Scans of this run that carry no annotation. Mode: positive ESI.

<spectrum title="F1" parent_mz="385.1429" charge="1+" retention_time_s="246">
<moz>124.076 180.102 303.170</moz>
<y>137 999 313</y>
</spectrum>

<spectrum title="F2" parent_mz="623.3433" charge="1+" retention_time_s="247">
<moz>299.139 343.165 344.175 373.176 394.212 466.234 467.242 468.249 499.268 591.318</moz>
<y>298 79 74 217 58 999 187 53 81 507</y>
</spectrum>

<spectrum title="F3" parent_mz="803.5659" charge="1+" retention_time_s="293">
<moz>159.117 213.128 213.164 231.138 281.226 323.237 341.248 355.264 359.258 373.274</moz>
<y>50 42 49 35 55 112 999 91 327 51</y>
</spectrum>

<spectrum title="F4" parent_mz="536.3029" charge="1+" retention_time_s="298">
<moz>87.027 133.032 368.259 386.270 404.280 467.255 500.285 518.293 518.363 536.304</moz>
<y>43 386 42 132 168 14 17 191 14 999</y>
</spectrum>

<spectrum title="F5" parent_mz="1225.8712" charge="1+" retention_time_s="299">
<moz>159.117 173.132 199.149 213.164 319.241 337.252 355.263 356.265 373.274 391.284</moz>
<y>95 39 41 42 40 112 999 48 698 191</y>
</spectrum>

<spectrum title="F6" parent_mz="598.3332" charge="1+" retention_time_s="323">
<moz>146.060 162.055 180.102 181.105 182.108 190.050 208.061 305.183 306.189 355.263</moz>
<y>398 999 454 227 38 431 859 36 27 75</y>
</spectrum>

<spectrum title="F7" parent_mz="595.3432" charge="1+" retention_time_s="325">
<moz>124.076 180.102 188.071 205.097 303.170 305.186 319.242 337.253 470.266 541.342</moz>
<y>44 999 113 45 339 36 25 55 30 62</y>
</spectrum>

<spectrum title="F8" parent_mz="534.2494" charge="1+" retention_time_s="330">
<moz>394.177 409.182 411.199 427.192 429.209 447.218 450.203 452.220 475.215 493.226</moz>
<y>60 147 999 46 962 437 139 60 67 275</y>
</spectrum>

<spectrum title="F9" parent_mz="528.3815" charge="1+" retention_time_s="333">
<moz>128.086 142.027 228.855 234.292 366.166 410.191 428.201 446.211</moz>
<y>34 999 42 35 38 41 72 220</y>
</spectrum>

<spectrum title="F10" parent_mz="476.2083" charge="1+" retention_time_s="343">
<moz>136.932 154.942 172.953 210.968 228.979 379.158 417.171 435.182 453.193 476.211</moz>
<y>44 139 197 139 149 52 95 999 134 35</y>
</spectrum>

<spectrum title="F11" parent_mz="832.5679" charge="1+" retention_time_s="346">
<moz>95.086 155.011 268.264 299.258 379.225 422.267 440.278</moz>
<y>22 43 66 999 65 261 357</y>
</spectrum>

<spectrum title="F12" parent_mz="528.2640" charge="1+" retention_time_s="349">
<moz>406.158 408.176 410.191 424.171 426.186 428.201 440.166 446.212 464.224 482.230</moz>
<y>40 124 271 35 108 462 40 999 63 88</y>
</spectrum>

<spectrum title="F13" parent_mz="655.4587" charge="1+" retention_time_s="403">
<moz>257.081 333.152 335.167 336.180 337.183 353.177 355.193 373.204 378.209 655.467</moz>
<y>22 33 187 75 999 41 506 45 128 96</y>
</spectrum>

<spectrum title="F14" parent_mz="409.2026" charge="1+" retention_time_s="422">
<moz>98.985 113.964 255.068 283.114 331.135 333.151 335.167 336.170 376.196 409.202</moz>
<y>34 34 30 42 76 213 999 201 59 83</y>
</spectrum>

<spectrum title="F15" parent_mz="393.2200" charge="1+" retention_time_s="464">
<moz>83.086 307.135 309.152 311.167 327.162 329.138 329.178 347.188 352.193 370.206</moz>
<y>40 131 239 243 107 50 999 324 116 43</y>
</spectrum>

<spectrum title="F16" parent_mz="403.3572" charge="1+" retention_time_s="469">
<moz>85.102 123.044 137.060 321.211 339.221 362.185 362.235 403.358</moz>
<y>26 999 63 130 211 53 32 285</y>
</spectrum>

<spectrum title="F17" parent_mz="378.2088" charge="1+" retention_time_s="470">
<moz>333.149 335.167 337.183 353.177 355.193 378.210</moz>
<y>128 541 999 67 768 180</y>
</spectrum>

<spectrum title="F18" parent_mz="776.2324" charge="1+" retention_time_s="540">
<moz>91.058 167.055 223.064 225.043 285.010 299.062 355.071 359.028 371.101 429.090</moz>
<y>474 202 272 165 452 800 999 549 340 270</y>
</spectrum>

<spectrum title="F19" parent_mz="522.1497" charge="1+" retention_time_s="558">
<moz>91.058 149.045 167.056 239.095 281.051 283.031 299.062 344.977 359.029 415.037</moz>
<y>79 158 215 66 150 48 999 95 67 105</y>
</spectrum>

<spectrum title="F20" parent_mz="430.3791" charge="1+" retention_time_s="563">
<moz>136.089 137.096 149.096 163.112 164.083 165.091 166.095 177.091 205.123 430.381</moz>
<y>49 28 28 36 417 999 105 33 135 938</y>
</spectrum>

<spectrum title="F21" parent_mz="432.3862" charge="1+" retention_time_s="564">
<moz>136.089 137.092 164.083 165.091 166.095 167.097 205.121 206.126 207.129 432.387</moz>
<y>28 20 194 558 520 189 46 73 32 999</y>
</spectrum>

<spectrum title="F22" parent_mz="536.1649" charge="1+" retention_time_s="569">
<moz>91.058 149.045 167.056 239.095 281.051 283.030 299.062 344.976 359.028 415.037</moz>
<y>91 205 242 76 174 68 999 152 81 120</y>
</spectrum>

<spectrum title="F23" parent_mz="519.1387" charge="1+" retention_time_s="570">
<moz>91.058 149.045 167.056 239.095 281.051 283.031 299.062 344.977 359.029 415.037</moz>
<y>150 208 279 88 152 99 999 222 92 104</y>
</spectrum>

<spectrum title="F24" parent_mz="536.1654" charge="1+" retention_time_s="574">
<moz>91.058 149.045 167.056 239.095 281.051 299.062 344.977 359.028 415.037 503.108</moz>
<y>95 190 217 71 161 999 128 84 134 59</y>
</spectrum>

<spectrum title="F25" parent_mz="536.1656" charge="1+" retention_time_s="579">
<moz>91.058 149.045 167.055 239.095 281.051 283.030 299.062 344.977 359.028 415.037</moz>
<y>89 152 237 72 158 61 999 126 66 136</y>
</spectrum>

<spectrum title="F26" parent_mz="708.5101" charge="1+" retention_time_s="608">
<moz>160.025 208.056 327.078 383.141 439.203 495.266 551.329 607.391 659.620 663.453</moz>
<y>28 29 90 271 574 999 516 624 28 519</y>
</spectrum>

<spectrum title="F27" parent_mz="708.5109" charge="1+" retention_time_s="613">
<moz>317.185 327.079 383.139 439.205 490.543 495.266 551.328 607.391 663.454 674.376</moz>
<y>41 93 185 420 46 999 530 753 651 47</y>
</spectrum>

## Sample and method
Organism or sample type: Mus musculus
MS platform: Q Exactive
Run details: health: healthy; extract: methanol-water (4:1); treatment: iron-deficient diet; method: C18 reverse phase, ESI positive, Q Exactive, microflow; material: feces; time: day 8; diet phase: returned to normal diet
Title: 09182020 Mouse diet study microflow
